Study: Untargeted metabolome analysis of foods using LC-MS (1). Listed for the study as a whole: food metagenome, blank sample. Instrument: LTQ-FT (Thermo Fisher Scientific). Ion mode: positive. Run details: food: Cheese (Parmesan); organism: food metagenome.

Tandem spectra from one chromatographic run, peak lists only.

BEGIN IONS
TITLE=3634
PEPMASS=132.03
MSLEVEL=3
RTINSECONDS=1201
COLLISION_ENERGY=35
86.0036 100
END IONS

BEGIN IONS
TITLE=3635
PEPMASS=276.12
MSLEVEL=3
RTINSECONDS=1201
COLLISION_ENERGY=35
132.0265 4
143.9239 7
210.1523 8
230.1800 18
248.1672 40
258.1369 100
END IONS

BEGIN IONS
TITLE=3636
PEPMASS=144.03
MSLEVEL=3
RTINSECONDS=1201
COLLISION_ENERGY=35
87.9729 100
END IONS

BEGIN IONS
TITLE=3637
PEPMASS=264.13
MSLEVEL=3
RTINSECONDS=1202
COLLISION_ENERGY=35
134.9287 100
171.7502 6
192.0236 8
228.0045 32
246.1869 43
END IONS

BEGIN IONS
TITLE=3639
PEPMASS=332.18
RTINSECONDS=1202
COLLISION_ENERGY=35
131.9966 100
201.0646 7
286.3123 6
288.0451 5
314.1353 2
END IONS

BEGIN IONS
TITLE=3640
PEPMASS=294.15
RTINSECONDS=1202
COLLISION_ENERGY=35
143.9854 5
276.1224 100
END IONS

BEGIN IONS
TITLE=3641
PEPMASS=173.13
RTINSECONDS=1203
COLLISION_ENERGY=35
87.0347 4
99.1156 28
117.0683 22
127.1155 60
127.9065 5
129.1366 15
129.8702 11
131.1327 7
145.1313 15
155.0119 100
155.9457 39
END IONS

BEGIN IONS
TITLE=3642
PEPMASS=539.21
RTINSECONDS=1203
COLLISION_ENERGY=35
204.1269 2
228.0388 4
318.1563 100
335.6833 7
348.3190 2
408.2338 4
410.1135 3
431.0270 3
521.0797 90
END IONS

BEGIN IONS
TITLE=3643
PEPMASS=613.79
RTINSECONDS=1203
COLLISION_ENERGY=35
227.1794 5
354.3479 4
377.0345 5
378.1675 11
394.2485 100
395.2844 5
413.3981 5
422.2139 18
423.2218 5
461.2383 6
464.2845 11
466.2131 5
481.0384 10
482.2583 10
483.1671 4
485.2659 13
495.2010 6
496.9819 6
515.9662 4
518.1874 4
523.5117 6
524.5118 10
531.2940 6
548.4405 4
568.3558 5
570.1434 13
577.8003 17
595.6291 14
END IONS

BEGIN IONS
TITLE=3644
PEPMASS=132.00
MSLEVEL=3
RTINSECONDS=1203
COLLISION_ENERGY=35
85.9656 100
END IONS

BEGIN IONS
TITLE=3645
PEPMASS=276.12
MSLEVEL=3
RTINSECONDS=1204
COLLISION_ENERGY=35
131.9542 4
144.0338 6
210.1459 11
230.2010 18
248.0869 44
258.1741 100
END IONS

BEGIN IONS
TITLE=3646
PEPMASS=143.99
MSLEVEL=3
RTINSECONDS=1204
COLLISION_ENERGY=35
87.9270 100
END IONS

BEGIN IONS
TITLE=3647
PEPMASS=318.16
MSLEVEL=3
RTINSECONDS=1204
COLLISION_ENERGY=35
167.9782 91
168.9993 3
209.8929 31
228.0105 100
END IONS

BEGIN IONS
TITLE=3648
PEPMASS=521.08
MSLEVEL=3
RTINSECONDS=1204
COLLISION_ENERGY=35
203.9841 3
209.8367 5
227.9727 6
318.1525 100
336.2004 8
354.1499 2
430.4668 3
END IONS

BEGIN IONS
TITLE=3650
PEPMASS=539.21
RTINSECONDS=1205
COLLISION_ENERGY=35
209.9377 4
318.1326 100
406.3326 6
448.3546 5
521.1359 79
END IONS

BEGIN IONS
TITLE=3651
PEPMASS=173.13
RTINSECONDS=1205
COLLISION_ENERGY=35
86.9310 18
94.8558 6
112.0836 4
115.8882 15
123.1319 4
130.1254 5
131.8511 100
141.0524 4
144.9845 18
154.9577 22
156.0908 7
163.8629 9
END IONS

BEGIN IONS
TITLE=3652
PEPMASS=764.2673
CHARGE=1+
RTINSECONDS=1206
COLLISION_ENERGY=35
453.4218 10
543.2575 100
663.4597 3
692.4326 10
746.4830 18
END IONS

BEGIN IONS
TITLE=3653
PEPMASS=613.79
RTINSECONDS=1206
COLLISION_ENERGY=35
307.6854 28
394.1635 60
394.8215 41
401.0849 7
467.3985 22
468.2957 12
482.4305 28
486.5281 47
497.1060 11
515.4778 23
553.5174 100
567.3641 13
569.3912 20
577.1310 18
578.0980 26
602.8301 7
END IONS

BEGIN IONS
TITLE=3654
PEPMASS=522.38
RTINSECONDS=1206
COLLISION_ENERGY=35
165.0414 11
293.2304 5
303.2247 6
324.2236 4
341.1541 14
347.1529 11
369.2463 5
376.0806 5
391.2606 100
402.2263 4
404.1364 41
409.1288 11
413.8821 6
458.4528 7
459.1049 8
461.5048 11
463.9556 9
504.2519 12
505.3217 7
506.4836 3
END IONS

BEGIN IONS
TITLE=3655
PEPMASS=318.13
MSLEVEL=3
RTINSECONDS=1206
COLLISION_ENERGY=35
92.6170 4
108.0260 4
125.9043 18
168.0130 56
169.0196 3
210.0738 12
227.9610 100
END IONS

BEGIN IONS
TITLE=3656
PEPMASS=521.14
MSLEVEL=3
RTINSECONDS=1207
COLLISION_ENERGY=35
210.0613 7
227.9647 8
318.1057 100
336.1020 6
354.3749 4
395.1067 2
396.5931 3
413.1107 4
430.8952 5
END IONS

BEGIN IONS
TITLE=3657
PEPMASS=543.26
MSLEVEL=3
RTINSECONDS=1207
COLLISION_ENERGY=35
190.2317 3
226.1088 25
232.0997 17
244.0684 29
282.1804 2
340.2729 3
351.2663 26
453.1585 100
471.5176 18
END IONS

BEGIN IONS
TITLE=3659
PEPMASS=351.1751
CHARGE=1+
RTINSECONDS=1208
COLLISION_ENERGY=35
132.0701 3
147.9253 2
201.8725 3
202.9301 3
204.0404 4
220.0005 100
END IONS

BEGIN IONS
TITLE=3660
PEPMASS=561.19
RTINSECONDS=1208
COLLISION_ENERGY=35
244.0871 3
250.1082 5
340.1718 75
358.3068 6
429.0663 2
430.2265 2
460.2679 40
461.3662 3
471.2329 21
489.2518 23
501.2344 3
543.3315 100
544.3103 3
END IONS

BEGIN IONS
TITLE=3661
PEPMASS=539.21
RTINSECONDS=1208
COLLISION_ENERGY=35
204.1228 3
228.0087 5
318.0555 100
336.1404 3
421.0208 2
431.1116 5
495.0695 3
521.0761 97
END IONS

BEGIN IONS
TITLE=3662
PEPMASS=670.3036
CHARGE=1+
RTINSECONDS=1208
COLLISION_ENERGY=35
372.3228 100
392.4748 44
447.1392 28
450.0475 55
480.2825 45
539.4245 71
563.9608 28
624.6169 30
625.4083 77
END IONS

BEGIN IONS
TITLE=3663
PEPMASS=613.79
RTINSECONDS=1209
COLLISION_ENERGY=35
265.2144 12
387.0164 31
389.4620 17
394.3087 100
395.1609 21
458.0822 23
460.4044 27
461.3044 14
466.9030 19
482.1770 17
483.8504 6
493.0159 12
498.3876 14
548.4395 19
555.1534 23
556.3378 14
566.2094 28
577.2802 8
594.8999 4
596.1142 6
597.3553 14
604.4131 14
END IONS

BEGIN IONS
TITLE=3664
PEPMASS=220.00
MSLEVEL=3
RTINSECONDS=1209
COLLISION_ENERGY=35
129.9162 22
173.6733 14
184.0488 43
201.9798 100
END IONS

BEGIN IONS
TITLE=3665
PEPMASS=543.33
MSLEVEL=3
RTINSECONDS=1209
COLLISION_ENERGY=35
232.0528 2
242.2281 4
244.1202 17
340.2107 100
342.1633 3
351.1790 40
352.2613 2
357.7207 3
358.3644 54
453.2300 54
454.2052 3
471.3221 44
483.4411 8
484.2029 7
525.4251 11
END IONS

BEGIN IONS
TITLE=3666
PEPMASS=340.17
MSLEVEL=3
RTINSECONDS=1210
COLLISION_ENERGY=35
124.8192 20
147.9842 32
249.9981 100
250.8524 10
268.1403 9
END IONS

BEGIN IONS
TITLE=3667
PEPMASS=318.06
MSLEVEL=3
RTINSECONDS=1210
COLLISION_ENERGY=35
108.7621 6
168.0035 100
168.9129 4
209.9997 20
228.0225 67
258.0424 3
END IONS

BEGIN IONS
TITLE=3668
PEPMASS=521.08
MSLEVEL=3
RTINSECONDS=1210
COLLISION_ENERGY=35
152.7607 5
209.6667 9
228.1157 13
284.8332 3
318.1207 100
336.3072 8
371.2285 5
372.3212 9
491.7248 23
504.5810 3
END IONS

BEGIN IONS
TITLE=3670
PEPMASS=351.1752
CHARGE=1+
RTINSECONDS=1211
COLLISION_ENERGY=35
132.0044 6
147.9617 5
149.0305 4
176.0976 2
202.9731 7
203.9496 8
219.9908 100
333.1110 4
END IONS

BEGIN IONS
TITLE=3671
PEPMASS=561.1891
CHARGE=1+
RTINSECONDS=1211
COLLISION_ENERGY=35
226.2029 3
244.1448 13
268.1375 2
340.2428 72
383.1971 3
400.1409 3
453.1395 3
460.2497 38
471.4072 10
489.3912 17
543.3081 100
544.2181 6
END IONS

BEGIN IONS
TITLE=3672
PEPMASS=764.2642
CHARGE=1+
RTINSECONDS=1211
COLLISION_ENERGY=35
244.0030 2
351.3063 5
453.2591 7
543.2546 100
561.2957 6
663.3931 14
692.3511 11
746.4300 17
END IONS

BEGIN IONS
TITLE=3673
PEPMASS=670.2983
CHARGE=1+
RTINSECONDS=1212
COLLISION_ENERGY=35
300.3671 7
362.3433 11
514.3734 18
523.2773 29
532.4871 100
533.3792 11
537.9896 14
539.1237 12
651.6558 11
652.8380 18
END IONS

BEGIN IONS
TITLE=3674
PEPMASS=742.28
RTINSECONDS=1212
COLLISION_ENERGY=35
228.0435 7
318.2054 11
334.2071 4
372.2922 3
430.7391 3
508.4860 3
521.1415 100
539.0960 24
551.3340 2
663.0063 2
712.0089 3
724.1902 76
725.2158 2
END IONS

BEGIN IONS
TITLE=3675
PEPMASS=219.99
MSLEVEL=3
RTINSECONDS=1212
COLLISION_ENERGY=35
130.0021 15
173.8364 10
183.9890 36
201.9877 100
END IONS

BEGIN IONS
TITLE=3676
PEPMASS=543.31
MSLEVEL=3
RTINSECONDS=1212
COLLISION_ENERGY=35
225.9381 8
232.1503 9
244.2334 8
250.0255 3
262.2523 4
340.2017 100
351.3055 13
358.1064 26
383.2747 3
453.1005 37
471.5193 44
525.2827 5
END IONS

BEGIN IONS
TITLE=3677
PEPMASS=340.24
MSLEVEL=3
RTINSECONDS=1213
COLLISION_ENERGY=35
124.9268 21
148.0008 3
238.1261 3
250.1029 100
250.8683 3
268.1024 5
280.3297 12
END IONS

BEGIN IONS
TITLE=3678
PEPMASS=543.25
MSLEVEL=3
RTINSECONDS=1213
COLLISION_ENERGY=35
226.0629 14
232.0882 13
244.0498 27
340.2610 6
351.2266 54
435.2394 2
453.2256 100
471.4266 11
END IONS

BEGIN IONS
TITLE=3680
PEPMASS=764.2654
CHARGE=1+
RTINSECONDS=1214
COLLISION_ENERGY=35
351.2142 4
453.2024 8
543.2702 100
561.3768 5
663.4174 9
692.4625 10
746.3761 19
END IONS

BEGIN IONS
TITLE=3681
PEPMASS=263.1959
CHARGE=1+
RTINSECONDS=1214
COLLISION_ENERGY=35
85.8632 9
130.8894 8
132.0431 100
134.9735 7
182.9715 5
202.9876 5
217.0980 23
221.9614 37
245.2847 19
END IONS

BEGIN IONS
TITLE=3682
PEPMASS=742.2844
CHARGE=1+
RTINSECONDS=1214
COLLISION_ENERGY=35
209.9861 4
228.1329 8
318.2193 34
371.1074 4
371.9581 3
413.0100 5
431.1207 11
521.0997 100
538.5204 9
539.2014 10
724.2656 61
END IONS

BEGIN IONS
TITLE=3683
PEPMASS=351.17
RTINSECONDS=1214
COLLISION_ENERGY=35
132.0343 3
147.8837 7
202.1275 3
202.9723 12
204.0508 17
220.1133 100
231.0982 2
233.0873 3
261.1506 4
314.8317 4
332.7047 5
END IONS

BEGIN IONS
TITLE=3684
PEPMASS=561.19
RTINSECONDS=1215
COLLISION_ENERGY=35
244.1612 3
250.1024 3
268.0710 2
340.1854 62
358.1509 5
400.2426 3
453.2963 4
460.2964 29
471.2481 21
489.3463 17
543.2352 100
544.1965 3
END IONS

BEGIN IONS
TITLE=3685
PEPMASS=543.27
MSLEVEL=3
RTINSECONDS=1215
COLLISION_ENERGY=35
210.2414 2
226.1177 7
231.9903 13
244.0126 15
340.4079 9
351.1353 45
358.4279 3
401.2043 4
435.2400 9
453.1480 100
471.4401 8
529.0568 3
END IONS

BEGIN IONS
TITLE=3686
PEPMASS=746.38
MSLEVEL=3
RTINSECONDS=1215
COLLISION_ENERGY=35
340.1089 6
351.2022 4
453.2774 8
485.1240 3
543.2727 100
561.3163 8
603.4661 3
657.4039 9
674.5303 7
END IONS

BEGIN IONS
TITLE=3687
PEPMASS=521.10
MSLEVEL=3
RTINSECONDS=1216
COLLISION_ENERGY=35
150.1064 12
167.9863 7
204.0387 37
210.1994 9
227.9252 28
232.1797 17
246.0879 18
258.1604 6
294.3306 26
318.1659 100
335.9460 11
353.2539 6
354.1844 42
371.2631 31
372.1771 27
394.9722 3
413.2281 21
420.2986 10
431.0939 40
END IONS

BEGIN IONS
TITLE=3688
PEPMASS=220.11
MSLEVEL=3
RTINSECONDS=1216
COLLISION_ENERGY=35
130.0324 20
173.3773 3
178.3109 4
183.9672 29
202.0018 100
END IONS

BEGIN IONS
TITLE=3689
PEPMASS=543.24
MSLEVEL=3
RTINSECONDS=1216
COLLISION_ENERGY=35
208.9529 4
226.0114 23
231.9729 6
244.0007 29
250.1507 14
268.0703 12
340.1963 100
351.2729 53
353.9984 3
358.2693 51
393.1951 6
453.0726 43
454.4526 6
471.3361 31
483.1960 5
501.1553 7
525.2649 4
END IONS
